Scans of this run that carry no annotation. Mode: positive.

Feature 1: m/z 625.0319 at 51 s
|m/z|Abund|
|---:|---:|
|477.9894|48|
|540.0058|131|
|622.0281|999|
|623.0308|184|

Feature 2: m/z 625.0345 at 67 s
|m/z|Abund|
|---:|---:|
|477.9886|51|
|540.0056|133|
|558.0172|47|
|622.0283|999|
|623.0314|190|

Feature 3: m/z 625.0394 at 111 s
|m/z|Abund|
|---:|---:|
|477.9899|51|
|540.0067|121|
|622.0289|999|
|623.0327|188|

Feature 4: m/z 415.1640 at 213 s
|m/z|Abund|
|---:|---:|
|171.0332|70|
|189.0429|55|
|209.0485|196|
|227.0587|619|
|228.0634|68|
|245.0693|999|
|246.0718|83|
|263.0815|892|
|264.0827|88|
|281.0919|56|
|415.1648|68|

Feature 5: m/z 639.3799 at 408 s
|m/z|Abund|
|---:|---:|
|99.0460|90|
|102.0675|79|
|121.0643|152|
|133.0892|117|
|137.0567|155|
|197.0806|130|
|237.1057|86|
|255.1235|117|
|295.1564|137|
|311.1454|111|
|337.1615|73|
|339.1430|105|
|375.1990|76|
|407.2065|77|
|595.8692|71|
|637.3081|76|
|637.3596|100|
|639.3798|999|

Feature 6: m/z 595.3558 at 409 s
|m/z|Abund|
|---:|---:|
|121.0650|58|
|133.0876|85|
|144.0783|42|
|147.0850|44|
|177.0905|43|
|177.1135|104|
|181.0839|49|
|197.0794|59|
|231.0626|42|
|237.1128|53|
|295.1166|55|
|295.1534|53|
|323.1484|56|
|451.2279|44|
|463.2523|41|
|495.2543|47|
|593.3450|57|
|595.3548|999|

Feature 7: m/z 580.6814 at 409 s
|m/z|Abund|
|---:|---:|
|89.0617|144|
|102.0673|75|
|121.0650|65|
|123.0453|130|
|133.0879|61|
|137.0587|103|
|147.0813|59|
|177.1139|134|
|237.1105|57|
|247.2082|83|
|271.1221|76|
|311.1560|63|
|323.1461|58|
|407.2051|77|
|451.2346|107|
|578.6757|79|
|579.0027|127|
|580.6747|999|

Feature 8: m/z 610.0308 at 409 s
|m/z|Abund|
|---:|---:|
|89.0608|95|
|123.0440|87|
|137.0611|68|
|166.0907|61|
|177.1149|70|
|181.0844|161|
|197.0802|63|
|237.1148|82|
|247.2148|91|
|253.1043|84|
|311.1496|98|
|325.1695|74|
|341.1576|60|
|451.2342|102|
|495.2666|69|
|607.3031|64|
|608.0151|104|
|610.0263|999|

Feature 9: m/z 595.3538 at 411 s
|m/z|Abund|
|---:|---:|
|123.0422|91|
|133.0895|120|
|157.0202|53|
|165.0526|53|
|193.0879|60|
|197.0804|54|
|209.0772|76|
|211.0934|46|
|237.1105|62|
|253.1080|51|
|283.1205|55|
|295.1612|45|
|405.2205|44|
|407.2054|51|
|451.2344|51|
|593.3284|83|
|593.6952|49|
|595.3564|999|

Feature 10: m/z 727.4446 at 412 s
|m/z|Abund|
|---:|---:|
|89.0619|29|
|121.0668|22|
|123.0430|14|
|133.0867|53|
|166.0906|17|
|177.1122|18|
|179.0691|13|
|181.0860|14|
|193.0826|16|
|211.0960|16|
|247.2073|36|
|291.2361|31|
|329.1582|16|
|451.2246|16|
|495.2642|19|
|684.3862|14|
|724.4162|12|
|727.4404|999|

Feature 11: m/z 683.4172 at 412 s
|m/z|Abund|
|---:|---:|
|89.0615|30|
|121.0651|20|
|123.0425|31|
|124.0845|16|
|133.0883|51|
|137.0596|13|
|177.1160|32|
|181.0863|20|
|207.1011|16|
|209.0797|13|
|237.1136|13|
|247.2114|17|
|291.2325|15|
|407.2010|13|
|639.3899|15|
|680.4048|25|
|681.4071|13|
|683.4142|999|

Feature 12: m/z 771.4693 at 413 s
|m/z|Abund|
|---:|---:|
|123.0416|42|
|124.0850|26|
|133.0853|73|
|137.0573|38|
|144.0773|27|
|165.0907|36|
|181.0862|40|
|195.0996|39|
|197.0763|31|
|209.0794|44|
|237.1083|53|
|251.1268|37|
|255.1231|37|
|291.2353|35|
|397.1847|42|
|443.2285|27|
|769.3819|27|
|771.4662|999|

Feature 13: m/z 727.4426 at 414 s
|m/z|Abund|
|---:|---:|
|89.0584|29|
|121.0633|29|
|123.0419|65|
|137.0599|34|
|177.1161|33|
|179.1420|21|
|181.0841|25|
|195.0976|28|
|197.0821|25|
|209.0804|27|
|247.2097|27|
|323.1552|27|
|351.1775|19|
|369.1888|24|
|383.1710|23|
|397.2200|22|
|725.4360|21|
|727.4406|999|

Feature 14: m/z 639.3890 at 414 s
|m/z|Abund|
|---:|---:|
|71.0839|15|
|102.0688|20|
|123.0419|39|
|133.0865|37|
|144.0770|17|
|145.1001|16|
|165.0936|22|
|177.0894|22|
|177.1147|42|
|211.0955|16|
|247.2069|18|
|279.1618|22|
|365.1609|16|
|451.2438|14|
|596.3402|14|
|636.3658|16|
|637.3741|17|
|639.3859|999|

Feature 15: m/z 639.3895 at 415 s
|m/z|Abund|
|---:|---:|
|89.0623|40|
|123.0440|41|
|123.0845|24|
|133.0858|40|
|139.0102|23|
|179.0706|37|
|195.1000|23|
|198.0800|24|
|209.0770|31|
|223.0959|26|
|237.1076|45|
|255.1205|36|
|279.1246|29|
|295.1497|22|
|339.1860|22|
|363.1852|23|
|407.2040|22|
|639.3862|999|

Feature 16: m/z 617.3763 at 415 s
|m/z|Abund|
|---:|---:|
|89.0599|62|
|123.0426|93|
|269.9395|70|
|287.9510|68|
|289.9444|66|
|331.9546|79|
|351.9604|91|
|373.9686|60|
|391.9776|54|
|393.9750|140|
|413.9780|128|
|415.9780|123|
|455.9944|131|
|475.9991|240|
|477.9948|281|
|540.0091|999|
|558.0209|295|
|617.3734|997|

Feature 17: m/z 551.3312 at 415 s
|m/z|Abund|
|---:|---:|
|89.0588|50|
|123.0436|83|
|123.0804|76|
|137.0577|93|
|163.0734|52|
|165.0903|43|
|179.0679|45|
|181.0853|53|
|193.0861|61|
|249.1115|42|
|255.1193|52|
|293.1376|53|
|407.2097|45|
|523.2705|65|
|524.2705|65|
|525.2957|49|
|549.3555|46|
|551.3334|999|

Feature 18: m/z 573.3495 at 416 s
|m/z|Abund|
|---:|---:|
|97.0646|76|
|121.0643|98|
|123.0437|134|
|133.0865|69|
|137.0578|71|
|177.0876|84|
|181.0823|119|
|183.0662|52|
|197.0820|56|
|209.0774|56|
|237.1089|63|
|255.1242|61|
|293.1358|50|
|295.1516|60|
|325.1618|52|
|329.1626|60|
|570.2691|61|
|573.3464|999|

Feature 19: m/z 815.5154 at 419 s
|m/z|Abund|
|---:|---:|
|123.0423|34|
|137.0590|34|
|163.0792|26|
|179.1021|23|
|181.0857|26|
|197.0766|20|
|211.0949|25|
|237.1143|33|
|253.1083|18|
|253.1502|21|
|255.1214|22|
|267.1234|21|
|311.1520|24|
|329.1621|20|
|385.1807|24|
|437.2440|23|
|501.2576|19|
|815.5185|999|

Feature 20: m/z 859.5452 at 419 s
|m/z|Abund|
|---:|---:|
|123.0423|127|
|137.0552|40|
|164.0824|39|
|179.0671|35|
|181.0819|31|
|195.1000|46|
|197.0780|62|
|251.1238|38|
|255.1244|66|
|297.1302|42|
|325.1733|31|
|397.1843|35|
|411.2354|47|
|455.2245|41|
|483.2579|31|
|533.2482|52|
|857.4496|31|
|859.5435|999|

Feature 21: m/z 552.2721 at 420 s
|m/z|Abund|
|---:|---:|
|123.0430|181|
|163.0769|61|
|181.0850|66|
|191.0694|61|
|193.0849|63|
|197.0821|58|
|209.0772|62|
|237.1124|90|
|253.1445|62|
|295.1176|76|
|295.1575|71|
|479.2868|65|
|521.2335|61|
|521.2584|81|
|522.2296|679|
|523.2341|417|
|524.2443|122|
|552.2718|999|

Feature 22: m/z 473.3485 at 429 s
|m/z|Abund|
|---:|---:|
|108.0823|52|
|123.0415|157|
|123.1161|81|
|127.1142|50|
|142.0868|62|
|154.0868|170|
|181.0865|102|
|183.0710|47|
|197.0826|74|
|197.1162|50|
|209.0798|134|
|227.0546|49|
|255.1243|101|
|267.1239|56|
|325.1579|58|
|473.3485|999|

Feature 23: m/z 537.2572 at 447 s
|m/z|Abund|
|---:|---:|
|123.0439|69|
|177.0925|47|
|179.0717|49|
|181.0855|75|
|195.1031|54|
|197.0801|52|
|251.1235|61|
|253.1408|49|
|269.1369|46|
|409.2451|48|
|464.2194|231|
|465.2270|73|
|509.2594|72|
|510.2564|64|
|519.2452|66|
|535.2364|82|
|535.3170|47|
|537.2513|999|

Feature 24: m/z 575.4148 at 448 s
|m/z|Abund|
|---:|---:|
|109.1038|18|
|119.0858|15|
|123.0417|46|
|181.0853|23|
|183.0674|16|
|193.0873|23|
|195.1031|44|
|197.0790|35|
|211.0967|17|
|237.1114|24|
|255.1236|27|
|283.1162|18|
|297.1734|16|
|307.1511|17|
|329.1568|18|
|377.2672|14|
|573.3013|30|
|575.4160|999|

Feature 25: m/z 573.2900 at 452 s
|m/z|Abund|
|---:|---:|
|121.0640|365|
|123.0436|963|
|124.0497|687|
|137.0581|882|
|181.0826|953|
|183.0647|390|
|193.0832|404|
|195.0998|383|
|197.0803|935|
|237.1103|999|
|255.1228|492|
|267.1184|521|
|269.1417|361|
|295.1556|383|
|313.1692|432|
|329.1622|556|
|384.2137|340|
|571.2803|376|

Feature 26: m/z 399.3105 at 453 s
|m/z|Abund|
|---:|---:|
|107.0886|39|
|109.1052|53|
|111.1188|39|
|121.0595|40|
|121.1032|52|
|123.0426|101|
|123.0829|56|
|135.1197|55|
|139.0753|52|
|183.0681|40|
|207.1013|45|
|209.0813|138|
|223.0930|61|
|237.1095|77|
|255.1208|41|
|267.1223|75|
|287.1306|43|
|399.3122|999|

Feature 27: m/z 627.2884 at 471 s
|m/z|Abund|
|---:|---:|
|453.2361|96|
|467.2487|93|
|468.2558|127|
|495.2768|94|
|496.2833|94|
|523.2764|146|
|538.2623|110|
|539.2661|100|
|540.2783|706|
|541.2825|233|
|549.2509|85|
|567.2624|450|
|568.2691|226|
|583.2909|118|
|609.2710|86|
|624.0384|214|
|625.2697|150|
|627.2853|999|

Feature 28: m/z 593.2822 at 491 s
|m/z|Abund|
|---:|---:|
|123.0433|107|
|137.0600|158|
|179.1069|52|
|181.0861|101|
|195.1027|111|
|197.0775|68|
|209.0778|77|
|311.1489|56|
|323.1465|70|
|329.1527|56|
|461.2484|67|
|533.2563|166|
|534.2614|141|
|535.2787|90|
|591.2976|90|
|591.3511|55|
|591.4258|69|
|593.2800|999|

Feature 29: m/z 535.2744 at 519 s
|m/z|Abund|
|---:|---:|
|97.0651|56|
|123.0426|94|
|123.0828|75|
|125.0201|53|
|137.0571|113|
|177.0891|77|
|193.0820|72|
|195.1030|119|
|197.0777|108|
|235.1311|63|
|249.1138|53|
|251.1275|84|
|255.1229|164|
|293.1385|83|
|533.3118|53|
|533.3390|57|
|533.3922|67|
|535.2753|999|

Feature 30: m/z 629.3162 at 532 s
|m/z|Abund|
|---:|---:|
|123.0423|770|
|137.0581|560|
|181.0829|586|
|183.0643|438|
|193.0862|402|
|195.1007|599|
|211.0951|385|
|223.0650|702|
|237.1138|399|
|251.1276|408|
|255.1194|455|
|285.0124|595|
|299.0630|689|
|323.1457|464|
|325.1647|394|
|329.1586|724|
|355.0724|999|
|356.0741|393|

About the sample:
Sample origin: Ceratotherium simum simum
Acquired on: maXis
Study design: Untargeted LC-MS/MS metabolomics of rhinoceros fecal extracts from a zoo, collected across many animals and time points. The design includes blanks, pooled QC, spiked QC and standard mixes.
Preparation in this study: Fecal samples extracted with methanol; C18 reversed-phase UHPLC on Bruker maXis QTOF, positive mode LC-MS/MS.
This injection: method: C18 UHPLC, Bruker maXis QTOF, positive mode; extract: methanol; material: feces
Dataset: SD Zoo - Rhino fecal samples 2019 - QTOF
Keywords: rhino, transition, fecal metabolome
